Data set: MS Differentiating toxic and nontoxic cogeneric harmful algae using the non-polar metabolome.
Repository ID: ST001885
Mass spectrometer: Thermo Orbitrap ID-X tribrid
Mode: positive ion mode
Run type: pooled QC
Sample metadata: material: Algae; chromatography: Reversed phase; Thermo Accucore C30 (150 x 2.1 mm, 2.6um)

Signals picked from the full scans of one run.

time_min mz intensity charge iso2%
7.87 1040.864 2.1e6 1 27
7.87 892.797 1.6e6 1 -
7.87 1054.880 1.4e6 1 -
7.87 1072.833 9.7e5 1 -
7.88 849.695 3.2e6 1 20
7.88 900.801 1.1e6 - -
7.88 1727.417 1.1e6 - -
7.88 886.787 7.0e5 - -
7.89 847.749 4.5e6 1 -
7.89 823.679 4.1e6 1 -
7.89 873.774 2.6e6 1 -
7.89 876.765 1.5e6 1 -
7.89 1673.451 1.4e6 - -
7.89 1822.494 7.3e5 - -
7.89 1487.112 5.7e5 - -
7.89 1625.373 5.7e5 - -
7.90 1645.428 4.2e6 - -
7.90 901.716 2.2e6 1 -
7.90 1137.889 1.7e6 - -
7.90 1700.399 1.5e6 1 72
7.90 549.488 1.4e6 - -
7.90 1643.413 9.9e5 1 -
7.91 1619.413 3.2e6 1 105
7.91 1776.430 1.4e6 - -
7.91 1674.383 1.0e6 1 -
7.91 550.491 9.5e5 - -
7.91 595.472 9.2e5 - -
7.91 1848.510 7.5e5 1 -
7.92 950.817 2.7e6 1 -
7.92 173.448 2.0e6 - -
7.92 926.781 1.7e6 1 -
7.92 936.801 1.6e6 1 -
7.92 1724.400 1.2e6 1 -
7.92 1693.428 1.2e6 1 -
7.92 935.781 1.1e6 1 -
7.92 1475.200 1.1e6 1 -
7.92 1512.462 8.4e5 1 110
7.92 909.765 7.8e5 1 -
7.92 523.472 1.7e6 - -
7.92 981.859 1.4e6 - -
7.92 905.827 7.9e5 - -
7.92 1501.216 7.9e5 1 -
7.92 911.790 7.7e5 - -
7.92 1851.126 5.6e5 - -
7.93 924.801 2.0e6 1 -
7.93 780.708 1.8e6 1 -
7.93 1750.415 1.8e6 1 103
7.93 1777.434 1.6e6 1 -
7.93 857.743 1.1e6 - -
7.93 825.685 1.0e6 - -
7.93 1602.183 8.1e5 - -
7.93 1486.109 7.9e5 - -
7.93 915.684 7.4e5 - -
7.93 573.488 6.7e5 - -
7.94 830.724 1.2e6 - -
7.94 754.692 1.2e6 1 -
7.94 279.159 7.7e5 - -
7.95 764.749 2.0e6 1 -
7.95 1674.457 1.5e6 1 81
7.95 891.886 8.9e5 1 -
7.96 790.765 1.7e6 1 -
7.96 851.854 1.3e6 1 -
7.96 877.870 1.1e6 - -
7.96 536.438 1.1e6 1 -
7.97 1174.880 2.6e6 1 34
7.97 1797.491 2.6e6 1 70
7.97 766.650 1.3e6 1 -
7.97 865.870 8.0e5 1 -
7.97 1849.521 7.9e5 1 -
7.97 1802.447 6.7e5 1 -
7.98 1016.864 3.5e6 1 32
7.98 1031.883 1.9e6 1 -
7.98 1823.506 1.8e6 1 87
7.98 1030.880 1.8e6 - -
7.98 1040.864 1.6e6 1 -
7.98 898.786 1.4e6 - -
7.98 949.795 1.4e6 - -
7.98 1054.880 1.1e6 1 -
7.98 1000.869 9.9e5 - -
7.99 951.741 1.4e6 1 26
7.99 932.770 1.3e6 1 -
7.99 976.833 8.8e5 1 -
7.99 1098.849 6.5e5 - -
7.99 941.700 6.4e5 - -
7.99 975.821 6.4e5 - -
7.99 854.760 6.1e5 1 -
7.99 458.420 5.9e5 - -
7.99 1828.462 5.7e5 1 -
8.00 478.389 3.9e6 1 11
8.00 1162.901 2.3e6 1 -
8.00 975.741 1.1e6 1 20
8.00 1779.447 8.5e5 - -
8.00 1826.517 8.0e5 - -
8.01 944.770 4.3e6 1 -
8.01 492.405 1.7e6 1 -
8.01 436.342 5.9e5 - -
8.02 1186.901 1.7e6 1 -
8.02 902.760 6.3e5 1 -
8.03 924.802 1.9e6 1 -
8.03 899.780 1.8e6 - -
8.03 1138.901 1.7e6 1 -
8.03 1754.443 6.6e5 1 45
8.03 980.864 4.2e6 1 26
8.03 901.726 2.9e6 1 21
8.03 1750.485 1.5e6 1 -
8.03 1600.177 1.5e6 1 -
8.03 1190.923 9.6e5 - -
8.03 1728.430 9.0e5 1 79
8.03 874.767 8.8e5 - -
8.03 1702.415 7.3e5 1 70
8.04 849.695 4.0e6 1 -
8.04 1048.833 2.5e6 - -
8.04 1697.460 2.0e6 1 -
8.04 806.724 1.4e6 1 -
8.04 990.885 6.3e5 - -
8.05 972.802 3.9e6 1 -
8.05 934.786 1.7e6 1 -
8.05 1500.124 1.2e6 1 47
8.05 976.869 1.0e6 1 39
8.05 991.889 9.7e5 - -
8.05 984.838 5.7e5 1 -
8.05 969.774 5.7e5 - -
8.06 852.765 1.5e6 1 -
8.06 858.755 1.5e6 1 -
8.06 961.762 1.0e6 1 -
8.07 1647.444 2.9e6 1 -
8.07 1026.885 2.4e6 1 29
8.07 1749.481 1.8e6 - -
8.07 1040.901 1.3e6 1 55
8.07 1652.400 1.0e6 1 -
8.07 1626.384 9.8e5 1 69
8.07 1205.851 7.7e5 1 -
8.07 1791.545 6.3e5 - -
8.07 1794.543 6.1e5 1 -
8.08 908.770 3.6e6 1 23
8.08 1621.429 2.6e6 1 -
8.08 832.739 2.5e6 1 15
8.08 1671.444 9.4e5 1 -
8.08 707.634 7.8e5 1 -
8.08 808.754 6.2e5 1 -
8.09 1733.496 1.5e6 1 60
8.09 1751.475 9.4e5 1 51
8.09 1684.484 8.3e5 1 -
8.09 1086.870 6.3e5 1 -
8.09 815.653 5.7e5 - -
8.10 1576.369 4.4e6 1 59
8.10 882.755 2.9e6 1 -
8.10 850.786 2.7e6 1 -
8.10 1188.916 2.6e6 1 -
8.10 549.488 2.4e6 1 -
8.10 1550.353 2.2e6 1 66
8.10 1185.001 8.0e5 1 -
8.10 1792.545 7.1e5 - -
8.11 773.663 3.0e6 1 10
8.11 495.441 2.4e6 1 -
8.11 1519.382 1.6e6 1 68
8.11 836.770 1.2e6 - -
8.11 867.667 6.0e5 1 -
8.12 1164.917 1.4e6 1 28
8.12 523.472 8.6e5 1 -
8.12 1602.384 8.2e5 1 59
8.12 835.751 7.5e5 - -
8.13 1597.428 2.7e6 1 77
8.13 1623.444 2.3e6 1 80
8.13 1673.458 2.1e6 1 -
8.13 854.760 1.9e6 1 21
8.14 1451.301 2.4e6 1 55
8.14 1482.272 1.8e6 1 57
8.14 1457.260 1.1e6 - -
8.14 1456.257 6.4e5 - -
8.14 1475.069 5.7e5 - -
8.14 901.726 2.5e6 1 -
8.14 944.770 1.3e6 1 -
8.14 924.803 1.2e6 1 35
8.14 1727.498 1.0e6 - -
8.14 1068.895 8.9e5 1 36
8.14 928.775 6.7e5 1 -
8.14 1776.509 6.5e5 - -
8.15 980.864 4.3e6 1 26
8.15 1529.348 3.7e6 1 66
8.15 873.765 2.4e6 1 -
8.15 1024.833 2.0e6 1 -
8.15 1699.475 1.8e6 1 -
8.15 741.654 1.1e6 1 -
8.15 726.643 8.0e5 1 -
8.15 1705.434 6.0e5 - -
8.16 1579.364 3.6e6 1 54
8.16 756.690 3.2e6 1 15
8.16 1649.458 2.0e6 1 57
8.16 875.789 1.4e6 1 -
8.16 1553.348 1.3e6 1 67
8.16 1090.904 9.3e5 1 37
8.16 1584.319 7.6e5 1 47
8.16 1732.429 7.4e5 1 -
8.17 1388.176 3.7e6 1 42
8.17 1190.932 2.0e6 1 44
8.17 1118.911 1.9e6 1 55
8.17 727.638 1.9e6 1 -
8.17 1132.927 1.6e6 1 27
8.17 1214.932 1.2e6 1 -
8.17 173.448 1.1e6 - -
8.17 1851.538 6.4e5 1 -
8.17 884.765 6.3e5 - -
8.18 1508.288 2.0e6 1 67
8.18 1534.304 1.6e6 1 43
8.18 955.852 1.3e6 - -
8.18 371.316 1.2e6 - -
8.18 1053.788 1.1e6 1 42
8.18 849.774 9.1e5 - -
8.18 742.675 8.0e5 1 -
8.18 1629.402 6.8e5 - -
8.18 575.503 5.7e5 - -
8.18 1064.885 5.6e5 - -
8.19 825.694 4.3e6 1 15
8.19 851.710 2.7e6 1 -
8.19 1114.901 1.8e6 1 31
8.19 894.812 1.2e6 - -
8.19 787.731 5.5e5 - -
8.20 1202.911 1.4e6 1 47
8.20 982.822 1.4e6 1 -
8.20 1088.885 1.4e6 - -
8.20 906.791 1.2e6 - -
8.21 958.822 1.5e6 1 -
8.21 1867.563 8.0e5 1 -
8.22 868.740 1.2e6 - -
8.22 1824.495 9.8e5 - -
8.22 968.770 6.1e5 - -
8.23 1794.485 4.2e6 1 -
8.23 877.726 3.7e6 1 -
8.23 954.791 3.3e6 1 -
8.23 968.865 1.2e6 - -
8.23 1822.496 9.8e5 - -
8.23 904.776 9.6e5 1 -
8.23 1605.380 5.7e5 1 -
8.24 972.801 2.1e6 1 27
8.24 928.833 1.1e6 - -
8.24 1782.478 1.0e6 1 -
8.25 901.805 2.1e6 1 -
8.26 1701.490 3.8e6 1 77
8.26 1833.497 1.9e6 1 -
8.26 927.802 1.1e6 - -
8.26 1879.569 1.1e6 1 83
8.26 1699.476 1.1e6 1 -
8.26 578.522 1.0e6 - -
8.26 943.715 8.8e5 - -
8.26 978.848 3.6e6 - -
8.26 1757.466 1.3e6 - -
8.26 1089.889 1.3e6 - -
8.26 963.812 1.2e6 1 -
8.26 964.833 1.1e6 - -
8.26 1004.864 7.8e5 - -
8.27 856.775 3.3e6 1 23
8.27 1675.476 2.6e6 1 66
8.27 173.449 1.9e6 - -
8.27 937.798 9.2e5 - -
8.27 573.488 7.6e5 - -
8.27 338.342 6.1e5 - -
8.28 976.833 2.0e6 - -
8.28 808.739 2.0e6 1 -
8.28 577.519 1.7e6 - -
8.28 551.503 1.4e6 - -
8.28 1809.491 9.9e5 - -
8.28 903.821 9.7e5 - -
8.28 1761.529 7.4e5 1 -
8.28 936.802 6.9e5 - -
8.28 1851.144 6.0e5 - -
8.28 1035.906 6.0e5 - -
8.28 1784.009 5.7e5 - -
8.29 918.840 3.2e6 1 -
8.29 979.852 2.6e6 - -
8.29 1217.951 1.9e6 1 -
8.29 173.448 1.3e6 - -
8.29 623.504 1.2e6 - -
8.29 1756.463 1.2e6 - -
8.29 1167.936 1.1e6 - -
8.29 1859.513 6.4e5 - -
8.30 932.855 1.8e6 - -
8.30 1832.493 1.6e6 - -
8.30 875.790 1.0e6 - -
8.30 1758.469 9.8e5 - -
8.30 965.837 9.1e5 - -
8.30 1835.504 6.8e5 - -
8.30 944.718 5.7e5 - -
8.31 951.821 4.7e6 1 27
8.31 950.819 3.1e6 - -
8.31 1806.477 1.5e6 1 98
8.31 1050.849 1.0e6 1 45
8.31 1735.517 1.0e6 1 -
8.31 1780.462 6.7e5 1 -
8.32 1152.895 2.9e6 1 23
8.32 940.833 1.1e6 - -
8.32 879.885 9.9e5 - -
8.32 938.817 9.2e5 - -
8.32 792.781 7.6e5 1 -
8.32 782.724 6.4e5 - -
8.32 969.713 5.6e5 - -
8.33 908.807 4.0e6 1 22
8.33 1216.948 2.2e6 - -
8.33 1166.932 1.4e6 - -
8.33 995.729 5.7e5 - -
8.34 917.700 6.0e5 - -
8.35 1868.504 2.5e6 1 -
8.35 1939.583 6.9e5 1 -
8.36 1058.911 2.3e6 1 27
8.36 977.827 2.1e6 1 -
8.36 1896.516 5.7e5 1 -
8.37 478.389 4.6e6 - -
8.37 953.757 3.4e6 1 23
8.37 979.773 3.3e6 1 23
8.37 1044.896 2.9e6 1 29
8.37 1192.948 1.7e6 1 42
8.37 1002.849 1.3e6 1 -
8.37 834.755 1.0e6 1 -
8.37 492.405 2.1e6 1 5
8.37 1242.964 1.2e6 1 38
8.37 1142.932 1.1e6 1 -
8.38 1090.901 1.3e6 1 27
8.38 894.755 7.2e5 - -
8.38 1003.773 7.2e5 1 -
8.38 458.420 5.8e5 - -
8.39 479.393 1.3e6 - -
8.39 1026.849 6.9e5 1 -
8.39 413.266 6.4e5 - -
8.40 929.757 3.7e6 1 18
8.40 994.880 3.0e6 1 27
8.40 1008.896 2.2e6 1 27
8.40 903.741 1.3e6 1 20
8.40 1126.880 1.0e6 1 36
8.41 860.770 1.5e6 1 17
8.41 968.864 1.2e6 1 27
8.41 878.729 1.0e6 - -
8.42 942.849 2.2e6 - -
8.42 982.880 9.2e5 1 20
8.42 1755.536 9.1e5 1 86
8.43 1729.522 1.2e6 1 66
8.43 880.797 1.1e6 - -
8.44 875.781 3.6e6 - -
8.44 890.817 1.2e6 - -
8.44 1677.491 9.9e5 1 -
8.45 904.833 2.9e6 - -
8.45 1684.462 2.7e6 1 80
8.45 1703.506 1.6e6 1 -
8.45 804.745 6.7e5 - -
8.46 603.535 1.2e6 1 -
8.46 1809.538 8.9e5 1 44
8.46 1662.459 6.6e5 - -
8.46 921.713 6.3e5 1 -
8.46 750.734 5.6e5 - -
8.47 854.759 3.4e6 1 16
8.47 891.821 1.0e6 - -
8.48 905.836 2.3e6 - -
8.48 577.519 1.9e6 1 -
8.48 863.781 1.5e6 1 -
8.48 1280.958 9.3e5 - -
8.48 851.789 4.0e6 1 11
8.48 878.817 3.5e6 1 -
8.48 523.472 3.5e6 1 -
8.48 173.449 2.0e6 - -
8.48 864.802 1.4e6 1 -
8.48 889.797 1.1e6 1 -
8.48 1213.031 9.5e5 1 -
8.48 911.789 8.3e5 - -
8.48 1575.444 6.0e5 - -
8.48 843.684 5.7e5 - -
8.49 1942.522 2.5e6 - -
8.49 1024.833 2.3e6 1 35
8.49 1140.917 1.8e6 1 -
8.49 801.695 1.6e6 - -
8.49 1606.415 1.3e6 1 -
8.49 1576.448 9.5e5 1 -
8.49 1971.533 9.2e5 1 -
8.49 910.786 8.6e5 - -
8.49 831.744 6.3e5 - -
8.50 829.716 1.6e6 - -
8.50 173.448 1.4e6 - -
8.50 1714.530 6.5e5 - -
8.51 880.833 3.7e6 1 19
8.51 908.807 3.1e6 1 30
8.51 852.793 1.2e6 - -
8.51 895.698 6.9e5 1 -
8.51 551.503 6.0e5 - -
8.52 882.791 2.5e6 1 -
8.52 802.698 1.2e6 - -
8.52 930.849 1.1e6 - -
8.52 858.790 1.0e6 1 -
8.52 916.796 7.6e5 1 -
8.52 1219.967 6.6e5 - -
8.52 978.885 6.2e5 1 -
8.52 971.884 6.1e5 - -
8.52 575.503 5.7e5 1 -
8.53 1705.522 3.8e6 1 76
8.53 1036.870 8.2e5 1 40
8.53 970.879 6.1e5 - -
8.54 960.887 1.7e6 - -
8.54 1731.537 1.4e6 1 88
8.54 1710.478 1.1e6 1 -
8.55 1116.917 2.2e6 - -
8.55 902.817 2.2e6 1 -
8.55 1069.920 5.5e5 - -
8.56 972.802 4.5e6 1 -
